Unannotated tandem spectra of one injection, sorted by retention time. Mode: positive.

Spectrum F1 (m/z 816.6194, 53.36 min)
184.212 = 251
515.310 = 23
567.427 = 24
613.034 = 24
629.754 = 121
630.843 = 182
631.752 = 1000
632.570 = 26
758.919 = 370
780.763 = 24

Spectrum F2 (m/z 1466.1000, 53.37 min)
706.788 = 40
707.900 = 32
732.785 = 840
733.786 = 1000
734.768 = 211
746.803 = 119
747.803 = 146
748.805 = 32
758.760 = 37
759.832 = 64
760.861 = 33
915.832 = 48
916.865 = 64
942.911 = 27
943.849 = 28
1406.459 = 37

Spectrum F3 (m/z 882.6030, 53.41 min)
257.294 = 151
284.284 = 104
301.995 = 206
308.280 = 1000
309.318 = 96
400.029 = 68
476.707 = 93
489.120 = 70
497.948 = 63
585.722 = 86
601.703 = 171
615.662 = 81
628.576 = 101
629.767 = 108
669.935 = 99
673.305 = 66
694.534 = 100
697.838 = 204
732.843 = 74
741.020 = 88
742.034 = 126
761.143 = 171
776.979 = 72
811.691 = 123
822.857 = 253
823.956 = 181
846.788 = 60
865.972 = 88

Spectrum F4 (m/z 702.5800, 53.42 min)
184.213 = 104
364.410 = 33
520.792 = 36
521.770 = 45
522.748 = 107
539.793 = 24
540.752 = 47
561.698 = 128
684.773 = 1000
685.731 = 56

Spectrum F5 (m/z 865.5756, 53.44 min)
605.827 = 28
680.760 = 26
732.800 = 218
733.836 = 294
734.784 = 1000
735.824 = 23

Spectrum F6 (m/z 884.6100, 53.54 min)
308.159 = 219
309.375 = 604
342.301 = 210
354.297 = 209
407.435 = 171
448.505 = 206
456.679 = 216
476.498 = 232
484.850 = 188
524.445 = 176
556.644 = 260
629.918 = 163
656.611 = 160
657.775 = 422
694.653 = 193
699.886 = 228
752.800 = 196
759.010 = 203
771.652 = 181
792.936 = 182
795.629 = 179
824.604 = 754
826.809 = 424
827.587 = 258
853.098 = 385
863.689 = 159
866.909 = 1000
867.892 = 203

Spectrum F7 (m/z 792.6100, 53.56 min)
184.130 = 1000
184.833 = 159
607.833 = 22
774.831 = 207

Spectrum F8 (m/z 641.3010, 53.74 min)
340.166 = 279
622.035 = 42
623.768 = 330
624.491 = 1000

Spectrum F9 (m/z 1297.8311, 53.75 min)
254.741 = 150
315.803 = 171
487.208 = 220
497.743 = 165
539.474 = 143
579.682 = 139
636.333 = 378
685.141 = 135
689.021 = 167
749.534 = 174
750.605 = 347
758.837 = 1000
759.904 = 442
760.794 = 321
864.529 = 155
909.532 = 172
933.946 = 250
978.869 = 129
1007.114 = 448
1029.922 = 135
1062.219 = 106
1069.962 = 242
1171.879 = 128
1181.599 = 162
1205.852 = 115
1206.797 = 271
1248.917 = 527
1263.291 = 175

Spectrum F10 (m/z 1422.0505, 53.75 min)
338.145 = 43
496.581 = 53
652.639 = 40
689.981 = 81
690.709 = 42
706.667 = 68
707.874 = 88
715.729 = 148
716.791 = 68
732.779 = 1000
733.811 = 169
734.872 = 61
759.841 = 45
899.951 = 68
901.082 = 35
983.501 = 50
999.535 = 44
1150.380 = 45
1156.205 = 40
1258.293 = 44
1283.988 = 36
1337.338 = 49
1363.062 = 36
1364.189 = 56
1366.233 = 34
1403.654 = 40
1404.623 = 76
1409.686 = 40

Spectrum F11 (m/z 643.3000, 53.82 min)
340.365 = 43
341.392 = 33
342.205 = 90
625.004 = 29
626.360 = 1000
627.653 = 20

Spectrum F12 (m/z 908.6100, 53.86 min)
349.188 = 51
373.365 = 37
374.656 = 35
376.378 = 33
538.771 = 66
566.923 = 105
567.794 = 32
584.748 = 1000
585.422 = 68
613.988 = 40
642.711 = 49
648.952 = 56
681.179 = 35
714.925 = 184
722.854 = 119
730.060 = 40
746.895 = 72
758.865 = 79
808.872 = 42
826.795 = 53
831.894 = 40
848.904 = 52
874.092 = 47
876.962 = 72
890.171 = 39
890.992 = 56
891.972 = 33
896.976 = 50

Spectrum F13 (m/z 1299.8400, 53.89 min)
541.174 = 151
542.167 = 183
621.809 = 218
641.616 = 102
674.000 = 107
696.629 = 120
758.904 = 1000
759.864 = 407
760.863 = 333
875.341 = 113
876.722 = 117
980.061 = 105
985.165 = 167
1004.909 = 114
1009.218 = 411
1029.651 = 102
1033.175 = 120
1053.137 = 186
1099.093 = 153
1113.990 = 129
1153.228 = 451
1180.045 = 128
1208.888 = 396
1240.339 = 117
1266.554 = 168
1273.367 = 373
1282.496 = 138
1297.446 = 123

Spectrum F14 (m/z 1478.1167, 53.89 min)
720.729 = 877
721.500 = 34
732.761 = 62
734.776 = 136
746.808 = 57
758.786 = 1000
759.789 = 43
760.791 = 27
772.790 = 142
903.982 = 45
941.882 = 61
1419.412 = 62

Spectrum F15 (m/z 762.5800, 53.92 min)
125.000 = 26
184.073 = 1000
185.077 = 179
186.077 = 192
187.081 = 34

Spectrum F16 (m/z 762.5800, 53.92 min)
184.135 = 857
185.047 = 264
186.135 = 212
187.062 = 53
577.728 = 1000
578.797 = 28
621.832 = 88
745.009 = 28

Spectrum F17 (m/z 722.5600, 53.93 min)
184.103 = 1000
185.115 = 211
186.194 = 25
256.297 = 22
597.687 = 184
598.693 = 103

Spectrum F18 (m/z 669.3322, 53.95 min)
393.417 = 59
461.764 = 50
465.779 = 43
467.708 = 44
495.715 = 52
538.853 = 149
539.775 = 46
544.689 = 292
545.759 = 89
549.663 = 65
551.132 = 53
552.953 = 386
557.561 = 125
564.995 = 61
566.781 = 64
570.451 = 48
571.712 = 514
610.953 = 51
612.749 = 85
613.791 = 666
622.808 = 54
624.641 = 61
625.740 = 85
633.953 = 74
650.880 = 353
651.914 = 559
652.607 = 1000
657.360 = 48

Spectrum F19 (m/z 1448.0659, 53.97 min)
587.375 = 23
690.721 = 657
704.712 = 24
714.891 = 242
715.839 = 274
716.802 = 207
728.813 = 76
729.765 = 24
730.819 = 59
732.743 = 378
733.827 = 185
734.833 = 130
746.768 = 28
747.917 = 29
748.865 = 52
758.846 = 1000
759.467 = 25
760.127 = 28
772.840 = 189
776.062 = 36
873.655 = 74
882.699 = 24
898.810 = 31
915.919 = 25
941.965 = 92
1073.096 = 22
1265.303 = 35
1429.554 = 22

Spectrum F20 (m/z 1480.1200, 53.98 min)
720.790 = 781
721.778 = 815
722.778 = 186
733.827 = 27
734.815 = 114
735.794 = 123
736.834 = 35
746.764 = 23
747.773 = 27
758.830 = 824
759.832 = 1000
760.805 = 211
772.857 = 103
773.822 = 128
774.811 = 48
903.949 = 46
904.895 = 61
941.891 = 41
942.930 = 49
1420.426 = 56
1421.452 = 34

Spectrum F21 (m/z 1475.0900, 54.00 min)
714.756 = 164
715.800 = 369
716.767 = 1000
717.774 = 389
728.904 = 32
729.826 = 61
730.820 = 148
731.906 = 41
732.779 = 44
742.898 = 52
743.831 = 31
758.777 = 829
759.820 = 531
760.779 = 279
772.886 = 106
773.920 = 102
774.909 = 52
784.811 = 23
899.913 = 39
901.069 = 20
941.981 = 219
943.031 = 72
1415.391 = 50
1416.329 = 32

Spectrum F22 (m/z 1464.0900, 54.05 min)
704.742 = 111
705.817 = 188
706.742 = 427
719.818 = 28
720.810 = 49
732.722 = 1000
746.842 = 123
758.767 = 544
759.796 = 165
760.843 = 33
772.775 = 97
773.807 = 27
889.875 = 23
915.958 = 84
941.864 = 163
942.955 = 99
1405.302 = 52

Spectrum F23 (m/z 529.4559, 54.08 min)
127.099 = 29
228.098 = 38
232.096 = 65
255.146 = 42
339.773 = 76
341.059 = 28
342.408 = 63
349.418 = 96
375.369 = 42
379.362 = 32
384.715 = 23
385.888 = 25
396.692 = 39
403.734 = 36
409.266 = 26
449.195 = 81
466.870 = 81
471.669 = 109
473.534 = 185
483.749 = 45
493.704 = 171
495.859 = 111
499.782 = 34
509.655 = 45
510.964 = 112
511.789 = 1000
512.575 = 114
526.586 = 30

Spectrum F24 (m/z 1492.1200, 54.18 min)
731.954 = 28
732.791 = 800
733.780 = 875
734.767 = 189
746.827 = 107
747.804 = 127
748.893 = 29
758.818 = 785
759.795 = 1000
760.825 = 222
772.827 = 130
773.812 = 125
774.833 = 32
915.873 = 28
916.861 = 72
941.913 = 39
942.903 = 61
1432.415 = 84
1433.550 = 41

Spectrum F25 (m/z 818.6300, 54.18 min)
184.157 = 1000
554.662 = 32
564.035 = 31
605.808 = 20
630.786 = 26
631.815 = 104
632.890 = 122
633.776 = 688
759.036 = 36
759.854 = 38
760.782 = 97
800.940 = 240

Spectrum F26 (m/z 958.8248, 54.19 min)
309.333 = 233
358.187 = 363
451.026 = 254
527.779 = 339
535.814 = 186
631.816 = 483
633.726 = 203
682.245 = 655
699.610 = 480
720.783 = 385
748.841 = 445
756.935 = 438
757.917 = 547
758.829 = 212
760.030 = 344
772.625 = 208
774.889 = 200
797.912 = 203
869.000 = 375
872.890 = 252
898.238 = 459
899.662 = 245
908.983 = 492
923.069 = 453
927.125 = 278
940.374 = 444
941.041 = 1000
942.063 = 180

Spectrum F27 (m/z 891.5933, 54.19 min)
607.645 = 23
631.789 = 258
758.849 = 190
759.841 = 444
760.816 = 1000
761.800 = 24
873.910 = 34

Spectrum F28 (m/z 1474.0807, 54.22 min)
690.850 = 227
691.835 = 51
704.749 = 47
714.858 = 64
715.787 = 110
716.782 = 389
730.888 = 58
734.823 = 43
742.817 = 48
758.796 = 1000
759.956 = 168
761.106 = 49
773.006 = 37
774.097 = 23
775.906 = 31
783.224 = 24
783.948 = 50
784.832 = 434
798.168 = 21
798.895 = 33
799.956 = 25
915.804 = 35
941.979 = 91
967.818 = 25
1404.529 = 23
1414.513 = 38
1415.555 = 51

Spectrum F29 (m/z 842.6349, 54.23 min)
184.116 = 102
587.708 = 21
655.726 = 94
656.807 = 187
657.786 = 1000
658.560 = 30
784.790 = 82
824.886 = 121

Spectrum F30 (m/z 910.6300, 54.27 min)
245.179 = 57
345.261 = 53
400.851 = 54
424.992 = 56
555.621 = 52
575.557 = 118
583.784 = 95
588.992 = 72
596.856 = 56
605.878 = 203
626.721 = 83
628.680 = 146
648.773 = 95
657.975 = 65
716.750 = 1000
724.764 = 139
755.716 = 60
760.620 = 59
768.825 = 74
792.961 = 70
815.643 = 61
821.185 = 66
832.913 = 53
843.418 = 85
850.757 = 109
853.136 = 115
866.504 = 87
892.933 = 55

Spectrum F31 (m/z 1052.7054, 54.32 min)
548.748 = 373
566.781 = 76
710.898 = 70
728.635 = 31
872.978 = 131
890.881 = 108
1034.980 = 1000
1035.908 = 46

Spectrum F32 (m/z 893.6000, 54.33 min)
237.225 = 73
291.285 = 93
453.150 = 93
546.228 = 79
552.658 = 120
585.516 = 160
627.923 = 101
631.798 = 138
632.910 = 273
633.776 = 1000
663.901 = 74
666.895 = 79
701.738 = 61
705.706 = 67
748.949 = 70
759.207 = 171
760.048 = 76
760.722 = 114
761.888 = 103
762.858 = 517
763.765 = 118
808.775 = 59
830.713 = 105
836.065 = 83
856.819 = 111
861.866 = 366
875.037 = 82
875.964 = 806

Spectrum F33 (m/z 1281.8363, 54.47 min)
395.251 = 393
398.260 = 295
401.398 = 424
467.784 = 239
474.670 = 537
522.202 = 320
525.103 = 418
647.824 = 218
665.911 = 350
666.741 = 374
740.158 = 347
740.935 = 598
792.927 = 563
803.871 = 304
826.135 = 256
843.104 = 266
967.805 = 280
991.069 = 710
1026.071 = 467
1052.651 = 207
1092.893 = 393
1126.976 = 360
1220.481 = 247
1222.361 = 1000
1224.267 = 628
1236.036 = 501
1236.754 = 597
1246.172 = 512

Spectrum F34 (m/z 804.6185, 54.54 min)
184.107 = 1000
184.813 = 56
246.123 = 27
397.392 = 68
504.573 = 22
540.528 = 42
549.777 = 29
605.696 = 250
617.892 = 34
618.793 = 50
619.767 = 299
621.684 = 63
662.925 = 26
663.850 = 96
745.771 = 432
746.837 = 89
786.814 = 142

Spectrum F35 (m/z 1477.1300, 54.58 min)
691.865 = 38
692.808 = 1000
693.817 = 383
706.839 = 118
707.891 = 31
716.945 = 40
717.896 = 59
718.856 = 36
730.899 = 30
758.947 = 22
759.869 = 39
760.906 = 27
784.844 = 819
785.852 = 345
786.857 = 24
798.852 = 166
799.926 = 69
875.954 = 34
967.899 = 136
968.952 = 60
1417.464 = 38
1418.500 = 46

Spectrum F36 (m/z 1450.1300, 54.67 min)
690.828 = 22
691.930 = 44
692.786 = 1000
706.783 = 115
758.769 = 764
759.737 = 46
772.802 = 156
875.896 = 33
941.782 = 105
1391.412 = 53

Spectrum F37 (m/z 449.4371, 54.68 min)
111.136 = 277
113.133 = 224
125.130 = 188
141.165 = 375
183.221 = 1000
268.284 = 218
282.128 = 228
296.010 = 222
308.839 = 165
432.234 = 891

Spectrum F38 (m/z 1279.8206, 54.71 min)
400.727 = 85
414.202 = 92
435.741 = 76
522.567 = 249
555.522 = 73
604.192 = 81
740.686 = 208
741.706 = 94
749.231 = 78
784.974 = 456
838.229 = 122
869.835 = 73
934.035 = 95
989.064 = 1000
989.983 = 83
996.146 = 123
1006.890 = 103
1014.251 = 90
1052.583 = 91
1077.104 = 77
1089.226 = 82
1161.400 = 133
1173.979 = 150
1188.146 = 77
1200.322 = 127
1239.660 = 116
1262.458 = 239
1273.191 = 81

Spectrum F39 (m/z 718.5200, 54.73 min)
184.148 = 1000
185.127 = 220
186.182 = 23
477.507 = 40
575.762 = 43
576.735 = 486
577.727 = 120

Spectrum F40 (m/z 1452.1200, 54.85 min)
692.787 = 793
693.791 = 1000
694.847 = 287
705.888 = 45
706.932 = 115
707.808 = 99
708.976 = 37
719.097 = 22
720.907 = 27
732.902 = 32
735.845 = 22
746.927 = 104
758.837 = 583
759.831 = 759
760.855 = 266
772.920 = 144
773.859 = 141
774.844 = 60
877.048 = 34
941.936 = 123
942.937 = 114
943.906 = 39
1392.522 = 73
1393.598 = 42

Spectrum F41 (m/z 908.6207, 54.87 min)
283.698 = 238
308.379 = 798
342.231 = 466
346.173 = 239
348.054 = 543
429.379 = 467
562.020 = 219
577.778 = 350
608.122 = 429
619.078 = 268
651.848 = 330
670.787 = 293
673.891 = 369
679.984 = 231
722.775 = 249
724.026 = 251
737.769 = 339
757.866 = 376
758.696 = 347
767.881 = 227
777.695 = 261
798.033 = 329
845.045 = 214
846.109 = 288
848.538 = 673
872.947 = 1000
878.562 = 375
891.030 = 660

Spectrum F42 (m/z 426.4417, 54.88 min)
109.088 = 40
154.858 = 68
189.992 = 83
199.203 = 36
211.186 = 40
227.184 = 67
271.306 = 58
282.801 = 28
286.698 = 25
296.332 = 59
298.685 = 122
316.374 = 56
321.366 = 88
338.758 = 100
352.385 = 55
356.801 = 135
383.853 = 36
394.669 = 63
399.301 = 25
409.469 = 1000
415.030 = 43

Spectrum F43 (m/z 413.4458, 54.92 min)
286.342 = 22
324.379 = 28
338.765 = 22
369.181 = 1000

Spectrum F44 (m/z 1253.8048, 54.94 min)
273.736 = 302
285.294 = 104
308.727 = 101
337.360 = 107
452.528 = 116
478.574 = 123
480.050 = 188
499.306 = 115
535.680 = 161
613.759 = 129
653.671 = 116
673.791 = 113
691.842 = 120
716.826 = 1000
757.922 = 150
758.960 = 549
862.143 = 188
907.855 = 124
940.975 = 408
963.107 = 496
1054.405 = 145
1080.428 = 165
1096.315 = 107
1157.259 = 96
1211.439 = 205
1220.141 = 111
1235.539 = 222
1236.307 = 824

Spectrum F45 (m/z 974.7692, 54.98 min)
281.247 = 48
282.250 = 36
309.278 = 41
310.283 = 30
368.388 = 81
383.139 = 38
439.203 = 351
495.265 = 1000
551.328 = 537
607.389 = 98

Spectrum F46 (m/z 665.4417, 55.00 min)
184.186 = 62
524.108 = 36
524.837 = 77
541.599 = 24
552.525 = 113
553.641 = 56
559.752 = 34
560.693 = 24
577.149 = 28
587.786 = 28
605.821 = 52
607.573 = 203
608.630 = 816
609.644 = 1000
610.784 = 29
612.759 = 26
618.978 = 23
621.144 = 23
629.828 = 98
630.845 = 62
637.600 = 30
644.761 = 21
646.869 = 124
647.777 = 340
648.548 = 91

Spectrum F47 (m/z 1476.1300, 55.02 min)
691.974 = 57
692.802 = 917
693.573 = 31
706.829 = 88
716.786 = 721
717.812 = 849
718.833 = 614
730.808 = 125
731.824 = 130
732.870 = 64
733.870 = 25
742.805 = 30
746.829 = 21
758.827 = 1000
759.837 = 871
760.801 = 237
772.840 = 228
773.925 = 141
784.850 = 819
785.945 = 33
798.870 = 190
875.924 = 51
900.998 = 56
941.916 = 124
942.930 = 92
967.992 = 133
1416.545 = 85
1417.609 = 108

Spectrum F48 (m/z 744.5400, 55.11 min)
184.181 = 276
185.143 = 62
186.126 = 21
601.784 = 94
602.821 = 140
603.775 = 1000

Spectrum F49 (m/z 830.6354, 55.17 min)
184.111 = 892
184.926 = 67
224.096 = 38
227.126 = 22
397.391 = 24
492.399 = 28
546.472 = 27
566.549 = 26
574.331 = 25
575.709 = 225
576.600 = 35
605.736 = 36
631.844 = 128
643.784 = 125
644.803 = 55
645.763 = 1000
647.704 = 116
656.606 = 25
731.884 = 43
732.881 = 86
742.705 = 40
743.815 = 78
770.784 = 39
771.778 = 971
772.875 = 354
799.909 = 28
812.870 = 169
813.982 = 59

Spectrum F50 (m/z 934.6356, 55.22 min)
310.339 = 196
313.348 = 208
358.320 = 174
575.899 = 243
598.744 = 322
601.719 = 198
608.098 = 181
629.759 = 891
635.859 = 316
644.025 = 233
645.027 = 203
652.820 = 426
698.740 = 228
740.772 = 417
749.863 = 175
753.003 = 243
784.657 = 183
817.869 = 457
859.256 = 209
874.936 = 324
876.923 = 804
881.016 = 396
892.951 = 206
901.944 = 252
903.018 = 170
915.987 = 313
916.909 = 1000
917.975 = 619

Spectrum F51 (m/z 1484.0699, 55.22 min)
106.919 = 49
133.053 = 45
168.023 = 48
176.853 = 54
184.073 = 1000
201.041 = 51
246.830 = 46
291.893 = 49
335.750 = 44
601.519 = 519
628.227 = 46
642.242 = 42
660.168 = 57
730.495 = 53
864.150 = 52
906.355 = 51
1064.651 = 45
1069.379 = 55
1118.303 = 52
1162.551 = 95
1231.955 = 69
1246.801 = 94
1260.504 = 81
1294.114 = 52
1298.545 = 192

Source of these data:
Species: Homo sapiens
Instrument: LTQ Orbitrap Velos
Material: primary human airway epithelial cells
Method: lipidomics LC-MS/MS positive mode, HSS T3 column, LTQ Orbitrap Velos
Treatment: mock infection
Time: 0 h
Project: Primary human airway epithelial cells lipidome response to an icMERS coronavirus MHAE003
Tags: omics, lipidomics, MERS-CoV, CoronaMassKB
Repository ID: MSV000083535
